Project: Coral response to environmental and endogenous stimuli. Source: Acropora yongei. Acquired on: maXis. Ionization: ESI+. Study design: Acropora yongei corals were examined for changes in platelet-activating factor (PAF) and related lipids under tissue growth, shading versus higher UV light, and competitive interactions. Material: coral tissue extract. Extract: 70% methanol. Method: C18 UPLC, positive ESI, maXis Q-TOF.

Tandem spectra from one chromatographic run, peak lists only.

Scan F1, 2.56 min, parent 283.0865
m/e	Relative
136.063	100
137.066	26
268.188	21
230.919	19
81.894	18
137.045	18
211.978	18
119.036	17
121.101	17
236.958	17
234.864	17
246.891	17
205.010	17
191.897	16
223.096	16
160.906	15
215.952	15
227.959	15
132.097	15
237.869	15
167.006	14
167.070	14

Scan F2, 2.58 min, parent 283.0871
m/e	Relative
136.062	100
137.058	18
203.914	11
206.068	10
141.050	10
147.003	9
151.152	9
121.094	9
128.982	8
240.904	8
193.989	8
216.028	8
221.953	8
191.109	8
197.059	8
229.005	8
111.087	7
277.919	7
152.948	7
275.089	7
198.912	7
211.095	7

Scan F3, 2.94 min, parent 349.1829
m/e	Relative
349.183	100
213.121	23
214.125	23
241.040	22
93.045	21
97.991	20
97.006	19
208.898	19
161.131	18
210.093	18
101.949	17
172.017	17
246.884	17
300.226	17
305.146	16
320.980	16
207.055	16
288.860	16
333.086	16
260.909	15
183.152	15
269.922	14

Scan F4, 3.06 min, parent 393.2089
m/e	Relative
393.206	100
268.909	22
202.873	21
186.099	20
188.969	20
273.948	19
255.085	19
247.059	19
284.839	19
174.043	18
169.091	17
263.025	17
313.113	17
201.077	16
149.021	16
315.173	16
139.030	16
164.069	16
312.913	15
220.057	15
382.191	15
169.132	15

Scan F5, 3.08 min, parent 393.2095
m/e	Relative
393.209	100
115.087	18
327.088	18
289.882	16
149.033	16
315.392	14
368.871	14
210.154	13
209.082	13
231.118	12
211.142	12
183.149	12
187.132	12
322.383	12
291.154	12
121.081	11
134.049	11
228.130	11
269.078	11
375.212	11
268.175	11
325.126	11

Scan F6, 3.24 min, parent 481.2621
m/e	Relative
481.261	100
283.102	13
314.912	13
115.076	12
139.074	12
187.072	12
308.667	12
346.887	12
359.249	12
121.085	11
222.146	11
324.828	11
136.077	11
315.138	11
330.317	11
141.114	11
265.101	11
350.875	11
195.102	10
293.134	10
300.961	10
183.063	9

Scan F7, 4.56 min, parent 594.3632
m/e	Relative
576.349	100
104.107	40
577.356	34
558.337	29
252.140	24
559.354	24
132.103	22
456.382	19
578.359	18
341.070	18
457.871	17
285.051	17
207.138	17
490.909	16
107.965	15
191.026	15
105.107	15
336.163	15
594.357	15
136.077	15
503.261	15
431.932	14

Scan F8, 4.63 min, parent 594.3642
m/e	Relative
576.351	100
558.340	33
577.357	29
402.099	24
594.364	22
578.350	21
559.339	20
104.108	20
560.345	12
231.043	12
348.189	11
576.451	11
480.295	11
535.735	11
211.101	11
289.185	10
470.848	9
365.188	9
277.186	9
349.166	9
426.254	9
105.110	9

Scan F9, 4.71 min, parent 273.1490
m/e	Relative
113.986	100
244.131	95
231.140	92
107.086	68
105.067	59
222.139	59
159.119	54
145.100	52
235.128	52
203.094	48
254.211	43
183.985	41
170.094	38
255.137	37
192.092	36
197.105	36
226.115	36
167.081	34

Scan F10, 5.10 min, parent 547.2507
m/e	Relative
547.251	100
113.057	22
260.083	21
167.032	19
155.112	18
231.103	18
181.085	17
312.870	17
545.210	17
461.225	17
133.018	17
489.230	16
420.837	16
495.222	16
121.063	16
222.161	16
357.083	15
383.184	15
125.099	15
211.130	15
299.172	15
363.190	15

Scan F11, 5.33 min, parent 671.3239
m/e	Relative
671.324	100
258.203	23
215.178	22
239.177	14
275.198	13
588.197	13
135.116	11
129.056	11
509.276	10
229.191	9
344.148	9
479.987	9
493.567	9
305.171	9
308.098	9
430.144	9
450.526	8
159.078	8
187.149	8
538.794	8
159.116	8
191.145	8

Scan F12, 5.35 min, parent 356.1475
m/e	Relative
156.035	100
275.121	87
237.064	51
356.146	45
194.092	35
131.002	34
293.057	32
219.053	30
158.997	29
228.059	27
311.064	21
215.020	20
192.041	20
109.100	19
199.028	19
220.057	19
147.029	18
149.014	18
203.023	18
200.041	18
225.040	16
105.067	15

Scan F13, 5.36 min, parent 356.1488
m/e	Relative
275.123	100
156.035	56
147.030	50
356.153	39
293.059	29
279.040	23
158.997	22
228.059	20
313.148	18
210.049	18
170.995	17
219.051	15
143.000	15
127.047	15
133.100	15
191.034	15
149.136	14
237.065	14
275.215	14
276.118	14
311.062	14
194.095	14

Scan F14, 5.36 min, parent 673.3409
m/e	Relative
215.179	100
257.190	68
213.164	40
161.131	39
349.237	38
133.102	37
239.181	36
187.151	35
229.195	34
275.205	33
163.149	32
131.086	26
215.142	26
145.045	26
173.130	25
145.099	25
147.116	25
229.162	25
159.121	24
258.193	24
169.105	24
185.134	23

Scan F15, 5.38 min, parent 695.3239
m/e	Relative
695.324	100
356.144	11
282.149	8
634.372	6
155.031	6
458.253	5
356.670	5
493.156	5
512.226	5
277.176	5
547.276	5
587.743	5
631.843	5
161.093	5
543.808	5
119.090	4
466.153	4
524.058	4
693.136	4
349.178	4
266.968	4
181.079	4

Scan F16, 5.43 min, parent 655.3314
m/e	Relative
331.229	100
333.241	60
129.055	42
127.040	36
213.168	36
121.099	34
141.070	34
145.050	34
161.134	32
385.233	31
97.028	31
109.099	30
175.151	24
275.197	24
163.061	23
201.079	23
241.202	23
175.115	20
183.113	19
494.280	19
287.186	19
163.152	18

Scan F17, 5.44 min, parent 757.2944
m/e	Relative
321.048	100
455.109	81
713.303	56
437.096	38
537.235	34
457.112	30
697.333	25
711.289	24
473.128	23
456.111	22
714.314	22
293.091	18
309.048	17
535.681	17
173.095	17
331.183	17
381.069	16
227.128	15
371.238	15
153.050	15
195.097	15
311.089	15

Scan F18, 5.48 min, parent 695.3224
m/e	Relative
695.326	100
220.143	8
693.391	7
275.113	7
109.097	6
510.327	6
512.609	6
99.046	6
534.796	6
331.259	6
357.158	6
518.977	6
613.309	6
664.829	6
669.733	6
531.272	6
602.273	6
171.113	5
356.155	5
357.656	5
372.212	5
612.804	5

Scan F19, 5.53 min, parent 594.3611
m/e	Relative
468.263	100
132.103	91
306.156	50
469.262	35
591.321	30
332.267	27
346.183	27
223.111	22
441.239	22
109.064	20
307.156	20
212.895	20
63.884	19
251.132	19
293.140	19
379.144	19
104.107	19
419.202	18
475.264	18
561.352	18
125.020	18
311.096	18

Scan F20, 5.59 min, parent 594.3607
m/e	Relative
306.158	100
132.103	77
176.089	74
346.186	73
293.146	45
387.220	45
468.263	39
594.361	35
405.311	35
386.213	28
591.305	27
234.127	27
307.161	26
416.220	25
347.195	22
260.064	22
424.836	21
239.151	20
287.928	20
250.133	20
457.344	20
269.112	19

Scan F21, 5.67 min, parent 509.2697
m/e	Relative
509.272	100
132.100	11
507.310	10
365.112	9
394.177	8
253.102	8
412.259	8
351.219	7
339.059	7
169.101	7
63.961	7
245.118	7
377.278	7
131.086	7
221.077	7
257.950	7
281.207	7
289.155	7
129.061	7
221.119	7
269.128	7
271.110	7

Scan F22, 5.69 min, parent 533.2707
m/e	Relative
533.272	100
259.080	6
371.229	4
265.100	3
242.960	3
275.127	3
448.235	3
203.058	3
286.298	3
395.937	3
249.185	3
331.153	3
195.102	3
212.088	3
339.319	3
185.038	3
278.121	3
256.243	3
167.088	2
262.132	2
428.004	2
293.052	2

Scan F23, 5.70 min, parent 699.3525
m/e	Relative
699.353	100
275.119	21
530.263	21
578.836	19
647.703	17
367.206	17
201.161	16
201.130	16
163.115	16
237.117	15
123.084	14
285.228	14
336.209	14
669.346	14
286.223	14
398.186	14
137.056	13
145.044	13
149.094	13
533.268	13
275.178	12
177.162	12

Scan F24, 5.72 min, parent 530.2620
m/e	Relative
275.123	100
530.265	81
211.204	50
285.244	43
276.207	21
257.187	19
121.098	18
229.200	18
528.277	17
286.259	17
183.144	15
239.175	15
293.059	15
511.255	15
133.102	14
235.096	14
95.085	13
213.156	13
449.255	13
287.978	13
498.500	13
176.113	12

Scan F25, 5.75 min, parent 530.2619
m/e	Relative
159.113	100
149.099	57
407.107	57
440.654	57
485.803	54
275.139	53
285.247	53
295.148	52
443.201	50
139.112	47
287.111	47
422.881	47
431.891	47
415.851	45
229.206	44
480.388	44
493.268	44
211.213	43
303.262	43
460.862	41
161.090	41
155.092	40

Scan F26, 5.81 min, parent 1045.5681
m/e	Relative
535.287	100
533.275	42
536.293	24
534.273	21
537.302	9
532.289	7
534.778	7
192.943	7
531.722	6
333.238	6
532.778	5
931.173	5
611.313	5
1043.508	5
505.345	5
533.349	4
379.178	4
528.693	4
535.579	4
1005.966	4
785.655	4
840.765	4

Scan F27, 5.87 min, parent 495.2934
m/e	Relative
184.073	100
104.109	20
119.086	18
185.072	17
477.310	14
381.161	14
255.126	13
258.104	12
351.883	11
121.103	11
323.152	11
322.401	11
345.014	11
378.299	11
367.848	10
492.318	10
93.068	10
105.114	10
196.069	10
291.838	10
334.858	10
200.158	10

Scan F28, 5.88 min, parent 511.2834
m/e	Relative
259.207	100
175.150	90
511.286	52
159.117	45
185.132	42
241.196	40
133.101	39
260.207	39
173.133	37
351.253	36
121.101	35
131.083	32
157.101	32
149.135	31
91.050	29
189.127	29
161.132	28
171.115	27
119.085	27
189.164	26
147.118	25
145.101	25

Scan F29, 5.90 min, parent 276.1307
m/e	Relative
131.001	100
156.036	49
149.013	43
147.033	40
112.994	25
233.032	21
105.070	19
97.028	17
203.023	17
121.104	17
158.995	16
124.005	13
100.991	13
112.111	12
101.016	12
106.075	11
253.104	11
119.089	11
124.027	11
194.941	11
152.945	11
174.023	11

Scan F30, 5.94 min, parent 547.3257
m/e	Relative
184.072	100
385.270	28
340.137	28
161.130	24
381.872	24
128.042	23
152.076	22
234.130	22
251.127	21
169.107	21
273.113	20
151.113	20
406.232	20
419.964	20
112.989	19
248.096	19
275.063	19
191.148	19
474.318	19
135.081	18
227.184	18
91.052	18

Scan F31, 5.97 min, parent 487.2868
m/e	Relative
487.286	100
367.207	11
294.161	11
95.087	11
135.081	11
221.133	10
470.257	10
261.153	10
445.320	10
333.890	10
360.257	10
216.066	10
259.083	9
151.006	9
485.245	9
193.126	8
357.084	8
416.956	8
300.924	8
303.220	8
362.887	8
105.032	8

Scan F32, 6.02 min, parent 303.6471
m/e	Relative
184.074	100
240.102	76
181.027	46
125.001	36
166.064	35
258.091	22
213.942	21
132.089	21
131.070	20
140.034	20
215.102	20
121.027	19
104.108	19
193.095	18
105.070	18
249.069	18
166.033	18
137.003	18
237.086	18
264.063	17
172.948	17
216.976	17

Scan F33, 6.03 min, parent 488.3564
m/e	Relative
488.353	100
104.104	73
369.300	65
132.102	65
206.092	47
125.064	46
287.165	46
345.236	45
323.947	44
201.007	43
116.045	42
315.153	42
275.169	41
277.140	40
405.253	40
440.809	40
451.871	40
263.000	38
311.065	38
331.223	38
445.291	38
195.915	36

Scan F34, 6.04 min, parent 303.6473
m/e	Relative
212.236	100
240.099	56
125.001	48
213.238	34
184.074	29
132.013	29
211.211	23
193.040	22
121.103	22
259.878	22
118.923	21
179.007	20
109.099	20
179.041	19
95.086	19
235.925	19
246.919	19
267.095	19
228.979	18
168.114	18
217.097	18
277.110	17

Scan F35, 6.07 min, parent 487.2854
m/e	Relative
487.286	100
340.229	8
160.992	7
161.128	7
189.131	7
273.896	7
457.212	7
188.920	7
319.182	7
349.996	7
422.480	7
275.945	6
290.876	6
245.090	6
153.094	6
287.239	6
434.227	6
147.116	6
231.088	6
193.128	6
429.255	6
485.259	6

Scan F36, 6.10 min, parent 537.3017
m/e	Relative
537.305	100
104.107	12
277.133	7
259.083	6
379.407	6
115.074	6
187.067	6
241.195	6
281.178	6
338.158	6
381.165	6
108.085	6
412.219	6
132.097	5
375.274	5
117.070	5
149.099	5
251.077	5
105.089	5
416.168	5
107.082	5
173.131	5

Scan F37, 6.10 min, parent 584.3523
m/e	Relative
525.283	100
526.279	38
481.253	16
425.273	15
562.372	15
353.101	13
227.118	13
223.096	12
251.089	12
181.123	11
104.106	11
184.076	11
304.153	11
421.217	10
424.987	10
129.093	10
319.175	10
295.182	10
364.132	10
203.105	10
475.463	10
395.186	9

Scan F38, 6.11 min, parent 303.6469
m/e	Relative
184.075	100
131.086	78
104.106	78
212.239	60
173.134	54
112.991	53
240.099	50
228.975	42
210.967	38
141.093	34
178.140	34
113.994	32
107.965	31
248.930	31
123.083	30
251.045	30
200.937	30
118.921	29
131.003	29
213.135	27
265.101	27
120.087	27

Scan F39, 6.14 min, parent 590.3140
m/e	Relative
146.982	100
533.261	68
184.073	59
104.107	44
531.243	40
409.273	39
387.290	29
406.302	29
207.997	25
170.031	21
238.975	20
588.400	20
532.241	19
503.276	18
405.297	18
215.184	18
178.980	17
388.290	17
529.299	17
166.064	16
486.255	16
410.282	16

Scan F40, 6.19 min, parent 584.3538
m/e	Relative
525.282	100
526.289	24
481.254	10
153.055	8
482.257	8
346.961	8
368.210	8
482.384	7
528.302	7
110.101	7
529.314	7
582.232	7
367.214	7
457.021	7
309.102	7
414.258	6
465.101	6
552.265	6
177.095	6
227.184	6
206.998	6
386.217	6

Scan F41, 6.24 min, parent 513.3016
m/e	Relative
513.303	100
453.283	20
163.059	17
266.097	17
144.068	16
107.088	14
301.110	14
184.082	14
330.150	14
433.084	14
336.221	13
414.177	13
148.044	13
454.278	13
111.081	13
155.100	12
385.900	12
241.109	12
288.107	12
125.133	11
158.998	11
191.112	11

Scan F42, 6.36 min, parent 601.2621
m/e	Relative
601.260	100
514.224	22
281.200	21
478.254	21
232.113	20
227.035	19
250.050	19
417.257	19
344.242	18
431.326	18
287.320	18
350.138	18
121.100	17
345.148	17
177.089	17
513.308	17
481.253	16
482.253	16
284.296	16
429.777	16
205.082	16
421.189	16

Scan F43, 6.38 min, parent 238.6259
m/e	Relative
136.929	100
118.920	44
154.942	35
162.944	27
180.966	23
140.102	17
175.956	17
144.937	16
237.117	16
192.117	16
182.004	15
174.950	15
228.981	14
128.019	14
197.931	14
192.962	13
193.934	13
156.932	13
117.998	13
181.156	13
193.962	12
210.976	12

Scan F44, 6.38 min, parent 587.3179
m/e	Relative
587.318	100
469.234	12
372.070	11
469.739	11
467.753	11
141.074	11
387.293	11
239.129	10
279.201	10
309.161	10
341.085	10
485.194	10
514.336	10
405.297	10
249.965	10
389.303	10
309.130	9
182.076	9
519.993	9
566.228	9
113.131	9
161.133	9

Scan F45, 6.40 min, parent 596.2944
m/e	Relative
207.999	100
389.307	38
120.966	30
110.020	13
209.002	12
390.304	11
184.076	9
411.286	9
509.270	8
330.958	7
245.186	6
339.965	6
267.202	5
412.290	5
135.120	5
123.045	5
229.968	5
526.231	5
146.983	5
309.158	5
519.331	5
119.084	5

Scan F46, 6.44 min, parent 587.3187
m/e	Relative
587.319	100
104.107	6
226.070	4
303.127	4
237.096	4
123.129	3
211.926	3
284.302	3
256.944	3
293.138	3
443.168	3
98.984	3
264.133	3
582.381	3
308.871	3
441.226	3
143.026	3
158.960	3
137.101	3
311.071	3
425.262	3
197.081	3

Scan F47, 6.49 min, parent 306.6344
m/e	Relative
136.931	100
192.958	89
154.941	69
210.968	55
228.976	50
172.953	39
184.072	33
135.037	25
216.987	23
123.118	21
156.014	21
119.086	21
151.148	21
170.039	21
254.967	21
204.065	21
196.052	20
209.042	20
246.057	20
273.001	19
297.159	19
139.114	19

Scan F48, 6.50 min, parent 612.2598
m/e	Relative
507.214	100
525.226	98
508.229	34
158.033	19
371.219	19
368.210	19
111.112	18
309.165	18
507.087	17
524.191	17
263.151	16
314.845	16
341.206	16
371.817	16
558.761	16
609.312	16
347.269	15
529.952	15
373.130	15
263.093	14
393.151	14
115.074	14

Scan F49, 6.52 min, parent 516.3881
m/e	Relative
516.390	100
104.107	60
214.930	28
480.423	27
109.105	26
421.287	26
167.104	25
279.042	23
356.869	23
413.954	23
96.044	23
122.058	21
132.099	21
236.934	21
352.835	20
271.982	20
248.950	19
451.223	19
181.087	19
344.870	19
245.052	17
169.099	17

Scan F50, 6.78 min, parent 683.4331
m/e	Relative
683.432	100
435.215	15
487.287	15
265.101	14
378.887	14
125.097	13
373.242	13
124.047	12
363.251	12
522.169	12
639.298	12
277.209	12
184.069	11
325.183	11
553.907	11
107.965	11
343.161	11
375.189	11
680.384	11
270.308	11
371.222	11
610.854	11

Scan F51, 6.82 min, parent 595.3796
m/e	Relative
595.378	100
389.301	22
593.421	16
349.159	15
158.963	14
357.219	13
318.180	13
129.086	12
517.370	12
387.893	12
531.447	12
365.283	11
285.084	11
393.305	11
231.125	11
532.259	11
593.281	11
340.861	11
444.086	11
462.795	11
497.155	11
187.143	10

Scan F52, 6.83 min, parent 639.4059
m/e	Relative
639.409	100
184.074	23
636.223	21
434.269	20
353.243	20
163.041	19
434.866	19
254.148	19
307.191	18
536.187	18
402.918	18
289.134	17
169.049	17
512.996	16
601.252	16
239.181	16
371.172	16
121.099	16
637.384	16
363.245	15
399.784	15
599.117	15

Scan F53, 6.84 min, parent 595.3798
m/e	Relative
595.379	100
374.238	17
523.398	15
307.254	13
418.852	13
480.192	12
386.874	12
525.139	12
311.019	11
167.073	11
257.146	11
319.165	11
362.425	11
463.343	10
479.704	10
400.254	10
411.290	10
157.014	10
309.165	10
375.228	10
417.297	10
511.272	10

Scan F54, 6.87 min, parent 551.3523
m/e	Relative
551.358	100
184.071	25
327.211	20
223.102	19
246.142	19
356.156	18
205.156	17
490.279	17
255.171	16
309.858	16
268.130	16
403.274	16
252.156	15
175.040	14
389.820	14
500.262	14
217.197	14
319.211	14
520.402	14
125.017	13
186.075	13
356.238	13

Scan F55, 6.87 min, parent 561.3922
m/e	Relative
561.397	100
195.001	33
543.386	18
133.980	18
396.806	17
348.892	16
477.244	15
416.253	15
173.097	14
137.094	13
319.094	13
390.881	13
207.913	13
365.316	13
434.916	13
389.293	12
224.093	11
281.113	11
292.903	11
464.145	11
373.846	11
214.076	11

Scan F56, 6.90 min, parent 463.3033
m/e	Relative
463.301	100
294.312	31
135.085	17
287.951	17
461.280	16
139.079	16
312.324	15
305.202	14
405.230	13
389.234	13
187.094	12
260.925	12
193.081	12
392.285	12
155.023	11
389.312	11
266.873	11
266.275	10
336.867	10
461.327	10
201.170	10
361.209	10

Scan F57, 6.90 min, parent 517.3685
m/e	Relative
517.370	100
104.106	19
217.097	17
305.859	15
403.345	15
93.066	15
515.340	14
389.183	14
307.305	13
349.170	13
478.327	13
307.181	12
459.312	12
305.111	12
307.121	12
459.832	12
208.102	12
345.195	11
233.120	11
355.160	11
497.150	11
261.929	11

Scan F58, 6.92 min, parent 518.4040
m/e	Relative
518.401	100
516.391	23
132.103	22
371.164	20
361.194	19
104.106	19
147.077	19
225.980	19
515.306	18
433.841	18
195.005	18
209.082	17
492.321	15
325.194	14
140.067	14
220.077	14
238.047	14
504.231	14
349.278	14
439.451	13
503.368	13
373.168	13

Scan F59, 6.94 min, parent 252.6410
m/e	Relative
136.932	100
172.952	37
154.944	34
118.919	26
174.945	23
216.971	19
211.993	18
141.022	17
95.083	17
180.961	17
167.109	16
117.961	16
102.924	15
109.103	15
211.973	15
235.124	15
148.063	15
150.029	15
162.942	15
109.122	14
176.959	14
156.061	13

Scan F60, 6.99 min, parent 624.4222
m/e	Relative
184.073	100
224.107	17
125.000	16
482.367	12
525.833	10
185.099	9
223.058	9
526.992	9
185.078	9
186.073	9
222.093	8
246.935	8
621.387	8
252.106	8
253.147	8
622.384	8
391.267	8
269.143	7
463.367	7
531.364	7
355.217	7
210.085	7
